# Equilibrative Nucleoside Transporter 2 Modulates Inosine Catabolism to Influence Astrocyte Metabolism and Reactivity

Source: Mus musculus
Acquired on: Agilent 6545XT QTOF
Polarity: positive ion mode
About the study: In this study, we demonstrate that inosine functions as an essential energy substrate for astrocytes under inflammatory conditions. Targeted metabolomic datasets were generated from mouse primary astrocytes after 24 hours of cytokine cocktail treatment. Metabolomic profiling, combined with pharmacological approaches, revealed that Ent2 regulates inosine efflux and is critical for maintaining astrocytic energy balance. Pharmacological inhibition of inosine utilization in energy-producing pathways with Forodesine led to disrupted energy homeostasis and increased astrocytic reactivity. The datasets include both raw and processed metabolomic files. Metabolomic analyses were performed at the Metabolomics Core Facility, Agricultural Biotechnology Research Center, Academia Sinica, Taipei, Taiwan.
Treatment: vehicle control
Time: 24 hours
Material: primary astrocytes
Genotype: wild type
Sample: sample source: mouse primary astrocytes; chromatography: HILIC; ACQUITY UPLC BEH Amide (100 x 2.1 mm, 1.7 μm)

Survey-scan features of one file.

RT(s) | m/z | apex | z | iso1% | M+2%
165 | 359.123 | 7.3e2 | - | - | -
165 | 648.058 | 5.7e2 | - | - | -
165 | 539.019 | 3.9e2 | - | - | -
165 | 217.063 | 3.6e2 | - | - | -
165 | 414.000 | 3.5e2 | - | - | -
165 | 795.055 | 8.3e2 | - | - | -
165 | 95.049 | 6.7e2 | - | - | -
165 | 189.086 | 6.0e2 | - | - | -
165 | 125.060 | 3.3e2 | - | - | -
165 | 112.095 | 3.1e2 | - | - | -
165 | 150.000 | 3.0e2 | - | - | -
166 | 128.018 | 1.1e3 | - | - | -
166 | 420.013 | 1.1e3 | - | - | -
166 | 198.086 | 4.3e2 | - | - | -
166 | 156.077 | 3.4e2 | - | - | -
166 | 147.044 | 5.7e2 | - | - | -
166 | 141.091 | 4.0e2 | - | - | -
167 | 119.049 | 8.0e2 | - | - | -
167 | 121.064 | 5.0e2 | - | - | -
167 | 214.189 | 3.4e2 | - | - | -
167 | 93.044 | 2.7e2 | - | - | -
167 | 166.059 | 5.8e2 | - | - | -
167 | 153.138 | 3.6e2 | - | - | -
168 | 130.086 | 6.3e2 | - | - | -
168 | 342.237 | 4.7e2 | - | - | -
168 | 817.036 | 3.4e2 | - | - | -
168 | 157.169 | 5.3e2 | - | - | -
168 | 124.076 | 3.9e2 | - | - | -
168 | 70.065 | 3.9e2 | - | - | -
168 | 374.022 | 3.7e2 | - | - | -
168 | 90.935 | 3.2e2 | - | - | -
169 | 185.959 | 1.3e3 | - | - | -
169 | 335.105 | 6.9e2 | - | - | -
169 | 105.954 | 5.5e2 | - | - | -
169 | 441.995 | 5.2e2 | - | - | -
169 | 435.985 | 4.2e2 | - | - | -
169 | 130.142 | 3.8e2 | - | - | -
169 | 230.157 | 2.9e2 | - | - | -
169 | 174.160 | 2.6e2 | - | - | -
169 | 99.092 | 1.3e3 | - | - | -
169 | 55.054 | 6.5e2 | - | - | -
169 | 113.071 | 6.0e2 | - | - | -
169 | 81.913 | 3.5e2 | - | - | -
169 | 180.101 | 3.3e2 | - | - | -
170 | 103.955 | 1.2e3 | - | - | -
170 | 98.060 | 8.2e2 | - | - | -
170 | 263.167 | 1.1e3 | - | - | -
170 | 277.140 | 4.3e2 | - | - | -
170 | 288.983 | 3.1e2 | - | - | -
170 | 82.914 | 2.4e2 | - | - | -
171 | 145.050 | 1.0e3 | - | - | -
171 | 163.972 | 8.0e2 | - | - | -
171 | 463.977 | 5.2e2 | - | - | -
171 | 310.967 | 4.3e2 | - | - | -
172 | 316.981 | 9.4e2 | - | - | -
177 | 310.965 | 6.5e2 | - | - | -
177 | 123.044 | 6.1e2 | - | - | -
177 | 332.955 | 5.2e2 | - | - | -
178 | 165.054 | 1.1e3 | - | - | -
178 | 182.081 | 1.1e3 | - | - | -
178 | 73.085 | 7.7e2 | - | - | -
179 | 145.050 | 1.3e3 | - | - | -
179 | 144.102 | 9.7e2 | - | - | -
179 | 200.094 | 8.3e2 | - | - | -
179 | 226.090 | 6.4e2 | - | - | -
179 | 139.050 | 4.2e2 | - | - | -
179 | 104.082 | 1.0e3 | - | - | -
179 | 316.981 | 8.0e2 | - | - | -
179 | 77.038 | 3.4e2 | - | - | -
179 | 152.070 | 3.1e2 | - | - | -
179 | 375.097 | 2.6e2 | - | - | -
180 | 138.066 | 8.0e2 | - | - | -
180 | 196.144 | 7.8e2 | - | - | -
180 | 359.123 | 5.4e2 | - | - | -
180 | 241.201 | 5.2e2 | - | - | -
180 | 156.113 | 4.8e2 | - | - | -
180 | 95.086 | 4.8e2 | - | - | -
180 | 125.071 | 4.1e2 | - | - | -
180 | 96.080 | 3.4e2 | - | - | -
180 | 201.100 | 3.1e2 | - | - | -
180 | 110.071 | 7.4e2 | - | - | -
180 | 435.982 | 5.4e2 | - | - | -
180 | 545.027 | 5.0e2 | - | - | -
180 | 441.994 | 4.9e2 | - | - | -
180 | 223.977 | 3.6e2 | - | - | -
180 | 172.181 | 3.6e2 | - | - | -
180 | 111.080 | 3.5e2 | - | - | -
180 | 229.155 | 3.4e2 | - | - | -
180 | 101.060 | 3.1e2 | - | - | -
180 | 115.076 | 3.1e2 | - | - | -
181 | 86.060 | 1.2e3 | - | - | -
181 | 104.071 | 1.0e3 | - | - | -
181 | 55.054 | 5.1e2 | - | - | -
181 | 262.121 | 5.0e2 | - | - | -
181 | 294.999 | 5.0e2 | - | - | -
181 | 142.142 | 3.0e2 | - | - | -
181 | 143.154 | 2.9e2 | - | - | -
181 | 116.106 | 1.3e3 | - | - | -
181 | 420.013 | 8.4e2 | - | - | -
181 | 114.066 | 6.3e2 | - | - | -
